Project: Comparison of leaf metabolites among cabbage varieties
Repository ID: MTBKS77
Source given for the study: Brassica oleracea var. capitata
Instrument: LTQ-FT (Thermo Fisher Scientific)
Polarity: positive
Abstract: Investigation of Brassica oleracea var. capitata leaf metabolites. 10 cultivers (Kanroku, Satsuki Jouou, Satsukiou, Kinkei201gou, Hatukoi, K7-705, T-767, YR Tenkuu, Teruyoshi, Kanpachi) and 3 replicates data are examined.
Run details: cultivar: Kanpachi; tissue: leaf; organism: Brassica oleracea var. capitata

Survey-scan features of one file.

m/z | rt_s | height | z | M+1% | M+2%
236.184 | 1902 | 8.2e4 | - | - | -
810.398 | 1915 | 5.4e4 | - | - | -
469.353 | 1933 | 7.5e4 | 1 | 44 | -
235.180 | 1946 | 3.9e5 | - | - | -
236.184 | 1954 | 9.0e4 | - | - | -
1118.721 | 1961 | 2.2e5 | 1 | 65 | 24
380.032 | 1969 | 1.6e5 | - | - | -
235.180 | 1985 | 4.1e5 | 1 | 22 | -
378.039 | 1991 | 5.2e4 | - | - | -
235.180 | 2003 | 4.0e5 | - | - | -
235.180 | 2016 | 4.1e5 | - | - | -
316.284 | 2016 | 1.5e5 | - | - | -
236.184 | 2022 | 9.0e4 | - | - | -
235.180 | 2034 | 4.0e5 | - | - | -
235.176 | 2036 | 6.7e4 | - | - | -
379.038 | 2042 | 8.6e4 | - | - | -
235.180 | 2051 | 4.3e5 | 1 | 22 | -
376.034 | 2055 | 1.2e5 | - | - | -
378.025 | 2055 | 7.4e4 | - | - | -
609.291 | 2059 | 5.1e4 | - | - | -
236.184 | 2066 | 9.2e4 | - | - | -
236.184 | 2070 | 8.6e4 | - | - | -
376.042 | 2074 | 5.0e4 | - | - | -
469.353 | 2078 | 6.0e4 | - | - | -
376.038 | 2084 | 6.6e5 | - | - | -
378.035 | 2084 | 5.7e5 | - | - | -
235.180 | 2085 | 4.2e5 | - | - | -
380.032 | 2085 | 1.7e5 | 1 | 20 | 17
318.300 | 2087 | 2.3e5 | 1 | 21 | -
236.184 | 2107 | 9.2e4 | - | - | -
235.180 | 2123 | 4.3e5 | 1 | 21 | -
469.353 | 2131 | 5.8e4 | - | - | -
235.180 | 2133 | 4.4e5 | - | - | -
376.042 | 2135 | 5.2e4 | 1 | 15 | -
236.184 | 2145 | 9.4e4 | - | - | -
677.374 | 2159 | 9.3e4 | 1 | 33 | -
694.400 | 2159 | 6.2e4 | 1 | 36 | -
469.353 | 2165 | 6.3e4 | - | - | -
236.184 | 2175 | 9.4e4 | - | - | -
380.032 | 2177 | 1.8e5 | - | - | -
404.206 | 2188 | 3.9e5 | 1 | 27 | -
266.232 | 2188 | 2.8e5 | 1 | 12 | -
790.379 | 2188 | 1.5e5 | 1 | 52 | -
762.211 | 2188 | 1.0e5 | 1 | 33 | 74
621.353 | 2188 | 5.2e4 | 1 | 52 | -
235.180 | 2190 | 4.7e5 | - | - | -
387.180 | 2190 | 4.2e5 | 1 | 18 | -
995.453 | 2190 | 1.1e5 | 1 | 57 | -
266.231 | 2190 | 6.5e4 | - | - | -
387.176 | 2190 | 6.2e4 | - | - | -
249.206 | 2192 | 1.0e5 | 1 | 10 | -
504.259 | 2193 | 9.8e4 | - | - | -
253.081 | 2195 | 4.0e5 | - | - | -
639.258 | 2196 | 1.5e5 | 1 | 54 | -
378.035 | 2198 | 5.4e5 | - | - | -
294.112 | 2198 | 6.0e4 | - | - | -
253.086 | 2201 | 7.1e6 | 1 | 2 | 1
253.085 | 2201 | 2.2e6 | 1 | 9 | 4
505.164 | 2201 | 1.3e6 | 1 | 41 | 5
253.082 | 2201 | 1.3e6 | 1 | 15 | 3
254.089 | 2201 | 1.2e6 | 1 | 8 | -
235.180 | 2201 | 4.2e5 | - | - | -
254.085 | 2201 | 1.8e5 | 1 | 25 | -
1102.699 | 2201 | 1.2e5 | - | - | -
294.112 | 2201 | 9.6e4 | - | - | -
609.256 | 2201 | 8.6e4 | - | - | -
1495.820 | 2201 | 5.4e4 | - | - | -
505.157 | 2203 | 1.2e5 | - | - | -
861.359 | 2203 | 6.1e4 | 1 | 71 | -
726.359 | 2205 | 1.7e5 | 1 | 39 | -
380.032 | 2210 | 1.7e5 | - | - | -
469.353 | 2212 | 6.2e4 | - | - | -
518.324 | 2216 | 6.4e4 | - | - | -
235.180 | 2220 | 4.5e5 | 1 | 20 | -
378.035 | 2222 | 5.7e5 | 1 | 15 | -
235.178 | 2233 | 1.1e5 | - | - | -
380.032 | 2234 | 1.7e5 | 1 | 21 | 15
235.180 | 2236 | 4.4e5 | 1 | 3 | -
380.032 | 2246 | 1.8e5 | - | - | -
376.043 | 2251 | 5.3e4 | - | - | -
518.324 | 2253 | 1.1e5 | 1 | 18 | -
235.180 | 2261 | 4.7e5 | - | - | -
379.038 | 2261 | 8.8e4 | - | - | -
469.353 | 2263 | 6.4e4 | - | - | -
378.035 | 2277 | 5.6e5 | - | - | -
380.032 | 2277 | 1.7e5 | 1 | 21 | -
378.035 | 2289 | 5.8e5 | - | - | -
235.180 | 2289 | 4.6e5 | 1 | 22 | -
378.035 | 2298 | 5.9e5 | 1 | 16 | 29
377.041 | 2298 | 1.1e5 | - | - | -
235.180 | 2316 | 4.7e5 | 1 | 23 | -
469.353 | 2322 | 7.2e4 | 1 | 46 | -
378.035 | 2326 | 5.9e5 | - | - | -
380.032 | 2326 | 1.8e5 | 1 | 20 | -
469.353 | 2334 | 6.2e4 | - | - | -
236.184 | 2342 | 9.5e4 | - | - | -
235.180 | 2354 | 4.6e5 | 1 | 21 | -
378.035 | 2356 | 5.7e5 | - | - | -
520.339 | 2356 | 5.7e4 | 1 | 25 | -
469.353 | 2358 | 5.6e4 | - | - | -
236.184 | 2362 | 1.0e5 | - | - | -
338.341 | 2362 | 6.9e4 | - | - | -
236.184 | 2370 | 1.1e5 | - | - | -
469.353 | 2374 | 5.3e4 | - | - | -
378.035 | 2380 | 5.9e5 | - | - | -
520.339 | 2396 | 1.1e5 | 1 | 27 | -
377.041 | 2398 | 1.2e5 | - | - | -
378.035 | 2402 | 6.3e5 | - | - | -
235.180 | 2403 | 5.1e5 | - | - | -
380.032 | 2403 | 2.0e5 | - | - | -
540.612 | 2403 | 1.3e5 | - | - | -
380.032 | 2409 | 1.8e5 | - | - | -
379.038 | 2411 | 9.1e4 | - | - | -
236.184 | 2414 | 1.1e5 | - | - | -
469.353 | 2416 | 5.5e4 | - | - | -
378.035 | 2423 | 6.2e5 | - | - | -
338.341 | 2424 | 1.7e5 | - | - | -
377.041 | 2424 | 1.2e5 | - | - | -
532.290 | 2431 | 1.8e5 | 1 | 37 | -
236.184 | 2431 | 1.1e5 | - | - | -
649.385 | 2431 | 7.5e4 | 1 | 46 | -
432.225 | 2431 | 6.1e4 | 1 | 27 | -
867.372 | 2431 | 5.6e4 | 1 | 38 | -
415.217 | 2431 | 5.5e4 | - | - | -
446.253 | 2431 | 5.4e4 | 1 | 24 | -
432.238 | 2432 | 7.4e5 | 1 | 22 | 2
415.211 | 2432 | 6.9e5 | 1 | 17 | 3
846.443 | 2432 | 2.5e5 | 1 | 55 | 21
790.242 | 2432 | 1.7e5 | 1 | 44 | 89
1023.485 | 2432 | 1.2e5 | 1 | 59 | 27
415.207 | 2432 | 1.2e5 | 1 | 14 | 17
415.200 | 2432 | 9.4e4 | 1 | 24 | -
378.035 | 2445 | 6.2e5 | - | - | -
380.032 | 2447 | 1.9e5 | 1 | 21 | -
339.345 | 2447 | 6.0e4 | - | - | -
235.180 | 2449 | 5.0e5 | 1 | 24 | -
1101.696 | 2449 | 1.7e5 | - | - | -
377.041 | 2457 | 1.1e5 | - | - | -
469.353 | 2457 | 6.1e4 | - | - | -
339.345 | 2471 | 7.2e4 | - | - | -
378.035 | 2473 | 6.2e5 | - | - | -
235.180 | 2473 | 5.3e5 | 1 | 2 | -
778.539 | 2473 | 2.2e5 | - | - | -
380.032 | 2473 | 1.9e5 | - | - | -
236.184 | 2473 | 9.2e4 | - | - | -
540.946 | 2475 | 9.0e4 | - | - | -
377.041 | 2476 | 1.2e5 | - | - | -
454.292 | 2478 | 8.9e4 | 1 | 32 | -
236.184 | 2480 | 1.2e5 | - | - | -
469.353 | 2480 | 5.4e4 | - | - | -
338.341 | 2481 | 2.6e5 | 1 | 25 | -
779.542 | 2481 | 1.1e5 | - | - | -
377.041 | 2488 | 1.2e5 | - | - | -
236.184 | 2492 | 1.1e5 | - | - | -
376.042 | 2504 | 6.3e4 | - | - | -
378.035 | 2509 | 6.2e5 | - | - | -
235.180 | 2510 | 4.9e5 | - | - | -
496.340 | 2510 | 1.4e5 | 1 | 27 | -
469.353 | 2516 | 5.6e4 | - | - | -
235.180 | 2532 | 5.0e5 | 1 | 23 | -
235.176 | 2532 | 7.5e4 | - | - | -
378.035 | 2533 | 6.1e5 | - | - | -
380.032 | 2541 | 1.9e5 | - | - | -
379.038 | 2541 | 9.8e4 | - | - | -
236.184 | 2544 | 1.1e5 | - | - | -
235.180 | 2550 | 5.3e5 | - | - | -
377.041 | 2550 | 1.2e5 | 1 | 5 | -
380.032 | 2551 | 1.9e5 | - | - | -
378.035 | 2557 | 6.6e5 | - | - | -
236.184 | 2566 | 1.2e5 | - | - | -
379.038 | 2566 | 9.4e4 | - | - | -
380.032 | 2568 | 1.9e5 | 1 | 22 | 15
380.032 | 2575 | 1.9e5 | - | - | -
469.353 | 2575 | 5.3e4 | - | - | -
235.180 | 2582 | 5.2e5 | - | - | -
235.180 | 2594 | 5.3e5 | - | - | -
380.032 | 2596 | 1.8e5 | - | - | -
235.176 | 2596 | 8.1e4 | - | - | -
376.042 | 2602 | 6.5e4 | - | - | -
378.035 | 2603 | 6.4e5 | - | - | -
235.180 | 2603 | 5.2e5 | - | - | -
377.041 | 2607 | 1.2e5 | - | - | -
378.035 | 2609 | 6.6e5 | - | - | -
380.032 | 2615 | 2.0e5 | - | - | -
236.184 | 2615 | 1.1e5 | - | - | -
235.180 | 2620 | 5.3e5 | - | - | -
378.035 | 2630 | 6.1e5 | - | - | -
380.032 | 2630 | 1.9e5 | - | - | -
932.631 | 2632 | 7.9e4 | - | - | -
235.180 | 2643 | 5.5e5 | - | - | -
235.180 | 2653 | 5.5e5 | 1 | 23 | -
378.035 | 2657 | 6.7e5 | 1 | 14 | -
377.041 | 2657 | 1.3e5 | - | - | -
235.180 | 2664 | 5.8e5 | 1 | 21 | -
378.035 | 2678 | 7.3e5 | - | - | -
377.041 | 2678 | 1.3e5 | - | - | -
613.482 | 2682 | 3.2e5 | - | - | -
775.536 | 2684 | 1.0e5 | 1 | 50 | -
379.038 | 2684 | 1.0e5 | - | - | -
937.589 | 2686 | 7.3e4 | 1 | 46 | 18
614.486 | 2690 | 9.3e4 | - | - | -
235.180 | 2692 | 5.7e5 | - | - | -
954.616 | 2692 | 2.8e5 | 1 | 53 | 17
378.035 | 2703 | 6.8e5 | - | - | -
380.032 | 2703 | 2.1e5 | - | - | -
664.491 | 2703 | 5.5e4 | - | - | -
235.180 | 2705 | 5.7e5 | 1 | 3 | -
377.041 | 2715 | 1.3e5 | - | - | -
378.035 | 2718 | 6.7e5 | - | - | -
380.032 | 2718 | 1.8e5 | 1 | 23 | 13
236.184 | 2730 | 1.3e5 | - | - | -
380.032 | 2732 | 1.9e5 | 1 | 21 | 16
716.567 | 2742 | 1.2e5 | - | - | -
378.035 | 2746 | 6.8e5 | 1 | 16 | 32
235.180 | 2746 | 5.6e5 | - | - | -
378.035 | 2765 | 7.0e5 | - | - | -
235.180 | 2765 | 5.6e5 | - | - | -
380.032 | 2767 | 2.0e5 | - | - | -
377.041 | 2767 | 1.3e5 | - | - | -
756.554 | 2767 | 5.6e4 | - | - | -
235.180 | 2774 | 5.8e5 | 1 | 3 | -
378.035 | 2776 | 6.9e5 | 1 | 14 | -
376.042 | 2778 | 7.6e4 | - | - | -
380.032 | 2781 | 2.0e5 | - | - | -
377.041 | 2785 | 1.4e5 | - | - | -
235.180 | 2789 | 5.5e5 | 1 | 24 | -
381.035 | 2791 | 5.2e4 | - | - | -
377.041 | 2794 | 1.2e5 | - | - | -
380.032 | 2796 | 2.1e5 | - | - | -
380.032 | 2804 | 2.1e5 | - | - | -
378.035 | 2811 | 7.0e5 | - | - | -
380.032 | 2831 | 2.2e5 | 1 | 20 | 13
379.038 | 2831 | 1.0e5 | - | - | -
235.180 | 2842 | 6.0e5 | 1 | 21 | -
378.035 | 2846 | 6.9e5 | - | - | -
380.032 | 2856 | 2.1e5 | - | - | -
236.184 | 2862 | 1.3e5 | - | - | -
378.035 | 2865 | 7.0e5 | - | - | -
554.176 | 2871 | 5.8e4 | - | - | -
378.035 | 2876 | 6.8e5 | 1 | 15 | -
707.465 | 2878 | 7.4e4 | - | - | -
235.180 | 2885 | 5.8e5 | - | - | -
380.032 | 2887 | 2.1e5 | - | - | -
380.032 | 2894 | 2.3e5 | - | - | -
235.180 | 2896 | 5.8e5 | 1 | 22 | -
378.035 | 2898 | 7.2e5 | - | - | -
377.041 | 2906 | 1.4e5 | - | - | -
716.568 | 2908 | 4.0e5 | - | - | -
378.035 | 2910 | 7.4e5 | 1 | 14 | 29
236.184 | 2912 | 1.3e5 | - | - | -
717.571 | 2914 | 1.5e5 | 1 | 24 | -
236.184 | 2929 | 1.3e5 | - | - | -
379.039 | 2942 | 1.0e5 | - | - | -
378.035 | 2947 | 7.1e5 | - | - | -
378.035 | 2954 | 7.5e5 | - | - | -
235.180 | 2954 | 6.0e5 | - | - | -
377.041 | 2954 | 1.4e5 | - | - | -
724.492 | 2954 | 6.4e4 | - | - | -
376.038 | 2970 | 9.2e5 | 1 | 15 | 87
235.180 | 2970 | 6.3e5 | 1 | 2 | -
403.232 | 2970 | 4.1e5 | 1 | 17 | -
380.032 | 2970 | 2.2e5 | - | - | -
425.214 | 2970 | 9.7e4 | 1 | 16 | -
420.259 | 2970 | 6.1e4 | - | - | -
378.035 | 2980 | 8.0e5 | - | - | -
235.180 | 2986 | 6.4e5 | 1 | 21 | 1
380.032 | 2986 | 2.4e5 | - | - | -
1356.783 | 2986 | 5.4e4 | - | - | -
585.451 | 2988 | 3.8e5 | - | - | -
377.041 | 2988 | 1.3e5 | - | - | -
769.487 | 2988 | 9.7e4 | 1 | 39 | -
764.531 | 2992 | 4.1e5 | 1 | 57 | 16
764.492 | 2992 | 5.4e4 | 1 | 52 | 19
747.505 | 2993 | 1.5e5 | 1 | 48 | 13
586.455 | 2995 | 1.4e5 | - | - | -
1355.780 | 2995 | 6.0e4 | - | - | -
379.038 | 2997 | 1.1e5 | - | - | -
378.035 | 3010 | 8.1e5 | - | - | -
235.180 | 3010 | 6.5e5 | 1 | 20 | -
380.032 | 3010 | 2.4e5 | - | - | -
378.035 | 3015 | 8.0e5 | - | - | -
379.038 | 3025 | 1.2e5 | - | - | -
732.562 | 3030 | 7.0e5 | 1 | 40 | 8
732.529 | 3032 | 8.1e4 | 1 | 31 | -
732.580 | 3032 | 5.5e4 | - | - | -
780.555 | 3034 | 7.4e4 | 1 | 50 | 17
377.041 | 3036 | 1.5e5 | - | - | -
378.035 | 3038 | 7.8e5 | - | - | -
235.180 | 3051 | 6.5e5 | 1 | 21 | -
378.035 | 3052 | 8.6e5 | 1 | 2 | 2
236.184 | 3059 | 1.3e5 | - | - | -
380.032 | 3061 | 2.4e5 | 1 | 20 | -
768.563 | 3061 | 1.0e5 | 1 | 49 | 13
235.180 | 3069 | 6.8e5 | - | - | -
377.041 | 3074 | 1.4e5 | - | - | -
336.326 | 3076 | 7.8e4 | - | - | -
378.035 | 3078 | 8.4e5 | - | - | -
235.180 | 3080 | 6.8e5 | - | - | -
1124.721 | 3080 | 5.0e4 | - | - | -
379.038 | 3085 | 1.2e5 | - | - | -
236.184 | 3087 | 1.4e5 | - | - | -
628.195 | 3089 | 6.5e4 | - | - | -
732.530 | 3089 | 5.0e4 | 1 | 36 | -
732.562 | 3091 | 4.8e5 | 1 | 41 | 8
235.180 | 3096 | 6.7e5 | - | - | -
381.035 | 3100 | 5.4e4 | - | - | -
377.041 | 3109 | 1.7e5 | 1 | 6 | -
235.180 | 3115 | 7.0e5 | 1 | 21 | -
380.032 | 3115 | 2.7e5 | - | - | -
376.038 | 3117 | 1.0e6 | 1 | 15 | 86
391.284 | 3118 | 1.1e5 | 1 | 30 | -
236.184 | 3125 | 1.5e5 | - | - | -
956.632 | 3131 | 1.1e5 | 1 | 55 | 18
1139.654 | 3144 | 1.7e5 | - | - | -
376.038 | 3145 | 8.8e5 | 1 | 16 | -
842.673 | 3145 | 1.4e5 | 1 | 46 | -
236.184 | 3147 | 1.4e5 | - | - | -
1124.721 | 3147 | 5.4e4 | - | - | -
1140.658 | 3148 | 1.2e5 | - | - | -
236.184 | 3150 | 1.1e5 | - | - | -
1125.687 | 3151 | 2.5e5 | 1 | 26 | -
236.184 | 3158 | 1.3e5 | - | - | -
607.268 | 3161 | 2.4e5 | 1 | 37 | -
236.184 | 3161 | 1.2e5 | - | - | -
607.313 | 3161 | 7.9e4 | 1 | 42 | 12
607.291 | 3164 | 2.1e6 | 1 | 43 | 7
608.307 | 3164 | 6.3e4 | - | - | -
724.372 | 3165 | 1.0e5 | 1 | 44 | -
794.578 | 3165 | 1.0e5 | - | - | -
235.180 | 3167 | 6.0e5 | - | - | -
1123.680 | 3171 | 1.0e6 | - | - | -
236.184 | 3171 | 1.4e5 | - | - | -
377.041 | 3171 | 1.3e5 | - | - | -
379.038 | 3171 | 1.0e5 | - | - | -
1124.611 | 3171 | 7.8e4 | - | - | -
1124.684 | 3176 | 7.0e5 | - | - | -
236.184 | 3176 | 1.3e5 | - | - | -
1141.660 | 3177 | 5.2e4 | - | - | -
236.184 | 3180 | 1.2e5 | - | - | -
379.038 | 3182 | 9.8e4 | - | - | -
377.041 | 3189 | 1.5e5 | - | - | -
236.184 | 3191 | 1.3e5 | - | - | -
816.657 | 3194 | 7.5e4 | - | - | -
376.038 | 3195 | 8.8e5 | - | - | -
235.180 | 3195 | 6.0e5 | - | - | -
379.038 | 3195 | 1.1e5 | - | - | -
726.360 | 3204 | 6.9e5 | 1 | 39 | -
726.327 | 3206 | 7.9e4 | 1 | 38 | -
380.032 | 3208 | 2.0e5 | - | - | -
377.041 | 3209 | 1.3e5 | - | - | -
236.184 | 3212 | 1.2e5 | - | - | -
235.165 | 3215 | 6.7e4 | - | - | -
378.035 | 3222 | 7.4e5 | 1 | 14 | 27
377.041 | 3222 | 1.3e5 | - | - | -
1123.607 | 3222 | 1.2e5 | - | - | -
236.184 | 3223 | 1.3e5 | - | - | -
380.032 | 3230 | 1.9e5 | - | - | -
235.165 | 3230 | 7.2e4 | - | - | -
379.038 | 3236 | 9.7e4 | - | - | -
235.180 | 3246 | 6.1e5 | 1 | 21 | 2
377.041 | 3259 | 1.2e5 | - | - | -
767.551 | 3262 | 7.7e4 | - | - | -
235.180 | 3267 | 6.2e5 | - | - | -
236.184 | 3267 | 2.1e5 | - | - | -
766.548 | 3267 | 1.5e5 | - | - | -
282.279 | 3267 | 6.5e4 | 1 | 23 | -
380.032 | 3269 | 2.0e5 | 1 | 21 | 15
235.180 | 3274 | 6.1e5 | - | - | -
377.041 | 3283 | 1.2e5 | - | - | -
934.648 | 3294 | 5.1e4 | 1 | 55 | 18
235.180 | 3302 | 9.2e5 | 1 | 22 | -
378.018 | 3302 | 5.3e4 | - | - | -
609.281 | 3304 | 3.2e6 | 1 | 29 | -
376.038 | 3304 | 1.9e6 | 1 | 17 | 92
810.918 | 3304 | 9.0e5 | - | - | -
540.613 | 3304 | 8.3e5 | 3 | 67 | -
380.032 | 3304 | 5.3e5 | 1 | 16 | 13
1101.701 | 3304 | 4.1e5 | 1 | 68 | 24
810.374 | 3304 | 1.6e5 | 2 | 75 | -
810.900 | 3304 | 1.4e5 | - | - | -
625.277 | 3304 | 8.1e4 | 1 | 33 | -
811.401 | 3304 | 6.1e4 | - | - | -
641.272 | 3304 | 5.0e4 | - | - | -
376.043 | 3305 | 1.9e5 | 1 | 5 | 81
311.994 | 3305 | 8.7e4 | - | - | -
810.400 | 3309 | 1.5e5 | - | - | -
810.417 | 3310 | 1.1e6 | 1 | 38 | 3
311.995 | 3310 | 2.4e5 | 1 | 17 | 8
609.270 | 3310 | 2.3e5 | - | - | -
377.043 | 3310 | 1.7e5 | - | - | -
611.288 | 3310 | 1.7e5 | - | - | -
811.921 | 3310 | 1.3e5 | - | - | -
235.183 | 3310 | 9.6e4 | - | - | -
609.238 | 3310 | 9.3e4 | - | - | -
818.415 | 3310 | 8.3e4 | 2 | 84 | -
1360.765 | 3310 | 5.8e4 | 2 | 182 | -
1114.556 | 3310 | 5.4e4 | 2 | 150 | -
308.000 | 3312 | 7.8e5 | 1 | 17 | 107
236.184 | 3312 | 1.1e5 | - | - | -
308.001 | 3317 | 1.1e6 | 1 | 1 | -
